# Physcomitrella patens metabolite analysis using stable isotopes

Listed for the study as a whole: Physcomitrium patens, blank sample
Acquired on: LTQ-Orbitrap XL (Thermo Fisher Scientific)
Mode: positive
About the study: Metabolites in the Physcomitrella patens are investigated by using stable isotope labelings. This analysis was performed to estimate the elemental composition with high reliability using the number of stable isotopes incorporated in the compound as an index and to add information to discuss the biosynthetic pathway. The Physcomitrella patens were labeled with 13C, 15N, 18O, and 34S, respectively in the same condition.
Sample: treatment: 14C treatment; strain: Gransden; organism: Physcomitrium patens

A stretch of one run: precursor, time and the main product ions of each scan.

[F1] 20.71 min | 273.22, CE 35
114.15,100.0;186.21,1.2;231.94,1.1;255.14,2.3

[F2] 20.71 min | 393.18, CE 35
127.11,2.8;149.08,6.7;150.12,2.0;151.03,2.4;168.11,2.0;248.91,5.3;261.27,2.9;269.07,3.3;279.59,1.9;287.06,7.2;288.01,5.9;322.07,2.8;333.02,3.7;339.42,4.4;340.28,2.6;347.20,4.4;348.09,2.6;352.00,5.1;357.09,6.8;358.01,2.4;370.75,2.4;374.41,20.3;375.26,100.0;377.51,2.8;379.65,2.2;383.81,6.4;384.78,2.9;386.86,2.0

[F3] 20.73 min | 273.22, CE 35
114.16,100.0;115.12,31.6;230.58,1.0;231.47,1.1;255.04,2.3

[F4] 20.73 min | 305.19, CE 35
198.18,100.0;218.06,2.2;246.06,77.0;259.04,1.1;263.87,2.5;287.18,1.1

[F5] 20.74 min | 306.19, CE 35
198.15,46.9;199.17,100.0;218.07,1.5;219.13,2.4;246.14,35.2;247.14,90.4;265.05,5.0;283.05,1.2;288.13,1.4

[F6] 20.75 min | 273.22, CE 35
85.16,1.0;86.08,1.4;114.18,100.0;115.13,97.3;196.17,2.2

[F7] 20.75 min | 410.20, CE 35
249.05,11.6;266.08,2.5;266.88,2.2;280.52,3.7;288.33,1.4;325.78,1.4;338.96,5.7;348.08,1.4;351.27,1.2;356.95,12.2;364.14,3.1;365.13,3.1;366.15,3.2;367.19,1.7;368.82,9.7;370.33,1.2;374.29,14.2;375.02,68.1;380.55,2.6;382.04,1.7;386.71,1.7;391.43,7.3;392.29,59.7;392.90,100.0;395.98,1.9;400.54,6.8;401.54,16.3;403.55,1.8

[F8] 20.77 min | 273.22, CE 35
114.11,100.0;115.12,35.1;255.26,1.5

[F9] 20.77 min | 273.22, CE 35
86.21,1.2;114.12,100.0;115.14,94.4;196.20,2.0

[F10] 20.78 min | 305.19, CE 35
198.14,100.0;218.10,2.3;246.09,79.7;259.03,1.3;264.04,3.0;287.09,1.3

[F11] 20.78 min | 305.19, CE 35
198.19,46.7;199.19,100.0;218.08,1.5;219.17,2.1;246.08,26.0;247.09,89.3;265.02,5.7;282.99,1.5;288.14,1.3

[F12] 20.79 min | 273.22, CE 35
114.15,65.1;115.16,100.0;116.20,53.7;257.12,3.2;265.84,1.0

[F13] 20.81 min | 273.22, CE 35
114.15,100.0;115.17,30.2;227.21,1.0;230.82,1.3;254.25,1.1;255.16,1.8

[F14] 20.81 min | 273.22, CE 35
86.11,1.0;114.14,92.8;115.13,100.0;196.21,4.0;228.12,1.4;229.17,1.2;256.13,1.3;256.92,1.3

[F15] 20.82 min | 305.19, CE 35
198.18,100.0;216.30,1.5;218.16,2.1;246.07,73.2;259.09,4.0;263.91,10.0;287.10,3.4;287.83,1.2;296.10,1.8

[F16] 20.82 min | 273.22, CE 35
86.14,1.1;114.19,61.5;115.14,100.0;116.14,53.7;131.06,1.1;132.17,1.4;186.99,1.2;197.27,1.7;212.36,1.1;229.23,2.1;231.43,1.2;234.03,2.1;235.06,4.5;239.07,2.0;246.93,1.1;254.28,1.0;257.04,6.7;257.91,1.6;265.49,1.1;266.54,1.4

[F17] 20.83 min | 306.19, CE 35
198.15,35.3;199.14,100.0;219.05,1.8;243.08,3.3;246.18,29.6;247.12,77.8;260.15,1.8;260.90,1.3;264.03,1.3;265.12,19.4;281.32,1.0;282.82,5.1;283.65,1.2;285.32,1.7;288.09,5.2;289.04,3.7;290.87,1.4;296.84,2.3;297.91,1.0

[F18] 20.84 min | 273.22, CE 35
86.17,1.2;112.09,1.1;114.14,100.0;115.11,34.5;138.08,1.1;186.08,1.3;196.23,3.2;214.20,2.1;227.29,2.2;228.11,2.2;230.93,4.0;231.98,3.3;232.90,1.2;254.32,3.9;255.16,7.3;256.14,2.2

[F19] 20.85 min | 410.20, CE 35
231.14,1.7;248.94,9.9;338.92,3.3;357.02,12.9;365.19,1.0;368.76,1.7;374.45,13.9;375.13,28.9;386.24,1.7;390.77,1.0;392.05,24.1;392.88,100.0;396.13,1.5;400.69,1.7;401.45,1.9

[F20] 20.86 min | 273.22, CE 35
86.17,2.0;87.15,1.7;112.13,1.2;114.09,88.3;115.13,100.0;130.04,1.3;132.30,1.5;186.32,1.9;187.13,1.5;192.78,1.8;196.15,15.0;211.36,3.0;212.30,6.6;214.31,9.8;228.17,2.5;229.16,3.6;232.20,1.6;233.02,3.4;255.35,1.2;256.08,4.8;257.08,3.1;264.78,1.9;265.58,1.2

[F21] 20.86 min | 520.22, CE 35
162.08,4.1;163.11,3.0;176.23,1.2;179.09,17.2;180.13,9.6;181.13,2.4;193.12,3.2;194.28,1.5;211.08,1.3;212.17,1.4;286.31,2.0;287.30,2.7;288.22,1.1;308.24,7.5;309.13,14.6;310.14,7.1;389.13,30.1;390.16,100.0;391.22,60.6;444.22,4.7;445.35,2.1;501.31,2.4;502.33,7.4;503.23,19.2;510.79,1.7

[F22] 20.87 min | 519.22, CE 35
162.10,5.5;163.10,1.7;175.29,1.4;179.11,21.3;180.02,8.7;193.17,3.2;194.25,1.8;211.10,1.2;281.12,1.1;286.08,3.8;287.26,3.9;308.10,11.4;309.18,13.7;389.23,80.8;390.19,100.0;443.27,2.4;444.24,6.0;500.35,3.1;501.19,5.6;502.25,1.5;502.96,1.7

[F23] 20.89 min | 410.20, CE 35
163.07,8.2;230.99,1.1;249.05,7.1;266.67,1.1;339.16,1.5;356.59,3.3;357.25,4.3;374.28,6.7;375.02,30.7;390.91,2.5;391.81,5.6;392.76,100.0

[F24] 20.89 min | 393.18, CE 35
127.03,2.9;149.06,17.1;150.09,10.8;168.12,2.9;231.23,4.2;249.06,16.3;259.82,2.8;261.27,10.0;280.20,3.6;311.16,3.1;318.11,3.5;321.00,3.7;330.20,6.1;332.37,3.1;333.24,8.1;339.23,13.1;346.94,21.2;348.16,5.8;349.23,3.7;352.06,12.5;356.33,4.0;357.03,22.2;362.79,3.7;369.84,5.1;374.49,65.4;375.19,100.0;384.15,26.3;384.96,5.3

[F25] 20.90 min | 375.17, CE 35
127.03,9.1;217.05,3.9;231.04,26.0;235.25,3.6;241.30,5.2;242.23,3.9;244.13,7.5;245.23,6.4;246.16,7.2;248.43,12.3;249.09,67.6;287.08,6.9;295.27,9.3;313.09,3.8;314.38,9.6;315.30,41.4;316.30,22.5;321.15,17.2;329.14,4.0;331.05,5.1;333.74,5.5;339.06,31.6;352.65,5.4;354.72,4.3;357.00,100.0;357.85,4.5;358.73,3.8;366.09,14.7

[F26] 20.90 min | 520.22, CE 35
162.11,4.0;163.18,3.1;164.05,1.2;175.25,1.5;179.07,18.3;180.05,12.6;181.13,2.6;193.19,2.3;194.23,2.3;211.09,1.3;212.04,1.5;286.11,2.2;287.22,3.5;288.16,1.1;308.12,8.3;309.15,14.0;310.21,5.2;389.17,28.1;390.19,100.0;391.17,71.6;444.28,4.0;445.31,4.6;476.17,1.0;501.47,4.6;502.40,7.0;503.22,21.8;510.77,1.8

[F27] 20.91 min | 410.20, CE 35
163.16,50.9;231.05,5.6;232.20,1.4;249.11,6.1;250.08,6.1;266.25,1.7;267.09,1.3;339.85,1.9;357.34,2.0;358.03,7.0;366.20,1.1;374.88,1.8;375.82,41.8;387.91,1.0;391.55,1.8;392.91,14.8;393.79,100.0;402.17,2.6

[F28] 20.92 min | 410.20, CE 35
163.14,3.4;249.00,8.7;266.63,1.1;339.24,1.4;356.45,2.0;357.16,6.6;374.31,8.1;374.98,37.2;390.22,1.0;391.91,17.4;392.74,100.0

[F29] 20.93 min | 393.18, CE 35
149.11,21.6;150.12,13.7;210.95,3.2;233.20,5.8;248.19,4.0;249.11,16.9;271.32,4.8;279.96,8.9;287.24,4.3;310.35,5.7;319.09,4.3;321.19,3.4;333.51,6.6;334.36,4.4;338.87,10.0;346.86,11.9;348.08,7.0;352.00,7.9;356.42,14.4;357.22,20.8;370.75,3.1;374.50,54.1;375.12,100.0;376.24,6.8;378.98,5.2;384.04,16.6;384.77,10.6;386.60,3.5

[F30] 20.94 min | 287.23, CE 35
86.17,23.2;130.05,19.7;132.15,30.8;182.14,51.8;200.12,100.0;228.22,12.4;241.26,16.6;269.22,3.3

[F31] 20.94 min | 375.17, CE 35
126.99,9.7;213.01,6.1;230.41,4.8;231.07,23.6;235.16,9.9;244.25,7.8;245.31,17.4;246.33,5.4;248.98,56.4;271.28,6.3;287.23,5.5;289.10,19.3;295.26,5.9;307.02,5.4;315.12,56.0;316.36,32.6;321.20,19.2;329.46,19.1;331.10,6.0;333.91,9.4;335.09,6.2;339.04,42.0;344.78,4.6;352.02,7.7;356.99,100.0;359.62,7.3;366.07,17.9;366.79,6.4

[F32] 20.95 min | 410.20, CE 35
127.10,2.9;162.99,41.7;231.08,5.1;248.95,3.4;249.99,14.6;267.34,1.3;275.13,1.2;340.04,2.7;346.56,1.2;350.36,1.2;351.34,1.3;355.10,1.2;357.60,5.7;358.25,8.0;365.06,1.4;367.43,1.7;369.89,7.0;375.48,33.9;376.20,43.4;379.33,1.3;387.58,3.9;390.98,1.6;392.45,5.7;393.24,49.7;393.95,100.0;395.82,2.3;402.12,5.4;407.38,1.2

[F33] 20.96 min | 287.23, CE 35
86.03,32.3;87.19,4.8;97.14,2.3;112.12,2.6;126.18,1.1;130.09,29.2;131.17,6.3;132.09,38.0;133.24,5.0;157.91,1.5;182.17,56.4;183.19,21.6;200.15,100.0;201.26,40.7;210.11,1.9;211.03,1.5;225.50,1.0;228.15,9.5;229.22,5.6;241.25,19.9;242.33,9.6;246.97,2.1;269.23,4.7;270.34,2.6;271.11,1.2

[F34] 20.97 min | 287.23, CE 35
86.10,26.0;87.11,12.4;97.03,1.2;98.08,2.1;111.98,1.7;126.12,1.6;130.10,22.8;131.10,13.5;132.12,32.4;133.17,19.4;182.21,36.3;183.27,54.5;200.18,71.6;201.29,100.0;211.04,1.7;225.33,1.1;228.32,7.3;229.22,14.1;241.37,5.6;242.25,36.8;246.99,2.2;270.16,2.3

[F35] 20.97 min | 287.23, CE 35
86.05,28.8;87.14,27.2;88.19,6.9;97.10,1.9;99.16,1.5;112.05,1.9;113.15,2.5;115.22,2.1;130.09,21.6;131.13,30.2;132.11,36.0;133.15,35.3;134.18,11.1;171.20,6.2;182.19,18.3;183.17,53.8;184.16,54.0;200.18,25.6;201.15,98.9;202.24,100.0;227.92,2.7;229.21,8.1;230.26,11.0;242.12,15.3;243.36,37.5;247.96,1.6;271.11,8.2;272.19,2.1

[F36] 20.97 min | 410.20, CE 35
231.07,1.1;249.07,14.9;266.58,2.0;338.98,2.9;349.90,1.1;357.04,7.3;363.76,2.2;374.01,2.7;375.02,33.7;391.72,10.4;392.71,100.0;400.69,3.0;401.33,1.4

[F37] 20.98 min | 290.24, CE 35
86.16,17.3;87.18,17.1;88.15,14.6;89.19,2.1;113.18,2.5;130.14,9.7;131.20,22.9;132.12,27.0;133.16,27.2;134.10,18.5;135.17,5.4;182.28,2.8;183.27,18.1;184.16,52.2;185.26,39.2;200.23,4.5;201.28,41.5;202.20,100.0;203.16,76.1;227.06,2.6;229.26,2.4;230.32,9.7;231.09,9.2;242.67,4.6;243.36,12.4;244.29,27.5;249.13,3.8;272.13,6.0

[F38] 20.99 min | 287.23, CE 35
86.09,32.4;87.19,7.2;97.17,1.8;98.12,1.1;112.14,1.8;113.15,1.3;126.11,1.3;130.17,25.2;131.34,6.3;132.19,33.5;133.13,5.7;182.18,55.2;183.26,21.6;200.15,100.0;201.16,40.7;209.99,2.0;228.23,10.0;229.30,4.3;241.31,20.1;242.30,8.7;268.08,1.5;269.19,2.0

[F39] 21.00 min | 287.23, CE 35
86.22,32.7;87.13,9.7;98.24,1.7;112.18,2.8;113.12,1.6;126.12,1.4;130.16,23.0;131.03,10.4;132.15,37.9;133.23,12.6;182.22,36.6;183.26,45.7;200.22,74.8;201.31,100.0;210.29,2.0;211.22,1.9;214.16,1.1;228.16,5.4;229.20,10.6;241.33,6.3;242.27,30.7;246.97,1.8;270.00,1.9

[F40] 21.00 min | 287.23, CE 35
86.08,24.0;87.21,23.4;88.07,4.8;112.02,1.0;115.36,1.0;128.06,1.1;130.12,14.8;131.13,18.2;132.11,34.1;133.12,25.7;134.16,10.1;171.23,5.3;182.32,7.8;183.22,39.3;184.29,50.6;200.16,16.8;201.16,81.2;202.26,100.0;207.12,1.2;229.22,3.7;230.24,13.9;241.29,2.2;242.34,8.1;243.29,41.1;248.00,2.7;271.14,5.4

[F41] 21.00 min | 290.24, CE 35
86.14,14.6;87.10,25.9;88.16,17.0;89.11,2.9;113.16,2.3;114.09,2.1;130.20,7.5;131.10,18.5;132.11,33.0;133.12,23.9;134.08,18.1;135.24,6.7;182.53,3.5;183.22,14.9;184.18,49.9;185.18,44.7;200.43,6.2;201.29,34.8;202.21,100.0;203.31,85.1;212.32,2.3;229.39,4.2;230.31,14.1;231.35,12.3;243.27,14.3;244.22,29.2;249.04,2.5;273.12,3.2

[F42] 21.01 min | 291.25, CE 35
86.13,12.3;87.10,16.0;88.17,21.2;89.17,7.7;131.17,14.4;132.12,27.0;133.17,34.6;134.18,21.5;135.18,10.9;136.30,5.0;183.27,3.2;184.19,13.8;185.19,53.9;186.26,32.5;201.39,7.6;202.29,43.9;203.21,100.0;204.28,75.7;213.07,5.6;214.10,3.9;231.29,8.8;232.19,14.3;243.30,2.6;244.25,16.2;245.27,47.5;250.17,3.5;273.14,8.7;274.49,3.0

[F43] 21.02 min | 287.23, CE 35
86.05,30.7;87.21,7.0;97.12,2.3;112.29,3.2;114.32,1.7;126.11,1.0;130.15,29.2;131.07,5.9;132.14,38.4;133.11,2.9;182.18,49.8;183.25,18.6;200.17,100.0;201.18,35.4;210.35,1.6;228.11,10.1;229.25,2.8;241.26,19.3;242.29,14.6;268.06,1.2;269.52,2.1

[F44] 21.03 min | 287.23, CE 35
86.08,27.7;87.13,13.5;112.10,1.3;113.17,1.5;126.08,1.1;130.10,22.0;131.12,11.2;132.18,27.3;133.16,13.8;182.15,34.5;183.27,44.9;200.11,67.2;201.20,100.0;211.04,1.5;224.81,1.4;228.25,8.3;229.26,9.8;241.35,5.1;242.31,29.7;246.98,2.5;270.07,2.3

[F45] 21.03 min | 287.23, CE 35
86.00,24.9;87.07,19.9;88.14,8.7;97.20,1.4;113.11,1.1;114.17,1.4;130.07,17.7;131.19,23.7;132.14,27.6;133.20,24.6;134.17,12.1;171.20,3.6;182.20,11.2;183.16,46.4;184.20,55.5;185.25,1.3;188.17,1.1;200.11,23.0;201.15,100.0;202.28,89.8;212.15,1.9;228.17,1.4;229.18,9.8;230.30,11.7;242.33,14.1;243.27,48.1;248.12,1.1;271.04,2.0

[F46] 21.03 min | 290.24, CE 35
86.08,18.7;87.07,20.9;88.19,13.7;89.10,2.4;130.13,10.3;131.07,16.9;132.11,22.2;133.18,27.0;134.17,19.0;135.19,6.8;182.18,4.2;183.17,15.7;184.26,55.6;185.25,41.9;188.33,2.5;200.32,4.6;201.18,39.4;202.22,100.0;203.20,79.5;212.22,2.6;229.19,4.1;230.19,14.2;231.30,12.6;242.36,3.9;243.40,23.4;244.38,40.7;249.00,6.0;271.96,6.0

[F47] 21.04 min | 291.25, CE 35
86.05,8.1;87.06,13.6;88.10,20.3;89.15,5.3;130.03,3.5;131.03,13.9;132.13,28.8;133.14,27.7;134.14,20.1;135.12,14.7;136.12,7.1;183.32,6.4;184.23,22.9;185.17,58.3;186.18,43.1;201.29,6.2;202.19,45.0;203.21,100.0;204.26,77.7;214.17,3.5;230.63,5.0;231.37,10.3;232.28,10.2;244.51,22.7;245.28,40.3;249.36,4.0;273.23,10.4;281.94,4.2

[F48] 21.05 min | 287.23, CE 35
86.14,32.2;87.23,6.5;97.16,1.4;112.05,3.9;130.09,23.8;131.13,3.4;132.10,34.4;133.16,7.4;142.10,1.0;182.15,52.6;183.23,18.2;200.19,100.0;201.22,33.3;228.18,7.9;229.16,3.1;241.25,22.7;242.24,13.8;265.37,1.0;268.19,1.9;269.14,2.2

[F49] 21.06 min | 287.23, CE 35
86.12,26.0;87.17,13.7;98.22,1.3;111.98,2.0;113.28,3.3;114.08,1.7;130.06,21.3;131.12,12.3;132.11,27.2;133.11,16.3;140.22,1.4;141.19,1.6;182.17,36.3;183.24,43.5;200.10,59.3;201.17,100.0;211.10,2.4;228.34,6.7;229.25,9.3;241.55,7.4;242.27,37.5;247.06,1.3;270.14,2.9

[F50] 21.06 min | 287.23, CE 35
86.14,29.6;87.18,23.9;88.12,4.9;112.15,2.5;127.17,1.5;130.08,13.3;131.18,20.3;132.16,31.6;133.21,25.1;134.19,8.3;171.19,4.3;182.19,9.3;183.24,37.9;184.21,43.1;185.17,2.5;200.14,26.8;201.24,100.0;202.20,92.7;211.01,1.5;212.07,2.3;215.58,1.6;228.59,3.6;229.36,5.8;230.22,9.8;242.33,15.5;243.32,47.7;270.97,4.9;280.10,2.4

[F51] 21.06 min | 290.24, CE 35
86.16,15.0;87.13,24.9;88.16,15.0;130.12,8.5;131.11,18.8;132.13,29.4;133.14,27.6;134.20,20.5;135.24,4.2;182.29,2.9;183.20,16.0;184.21,53.8;185.19,45.8;186.12,5.4;200.21,3.4;201.18,33.4;202.14,100.0;203.23,87.2;212.63,2.4;229.56,3.8;230.19,12.1;231.18,12.9;242.44,4.4;243.31,23.3;244.25,51.9;248.75,3.9;272.08,7.8;273.11,2.9
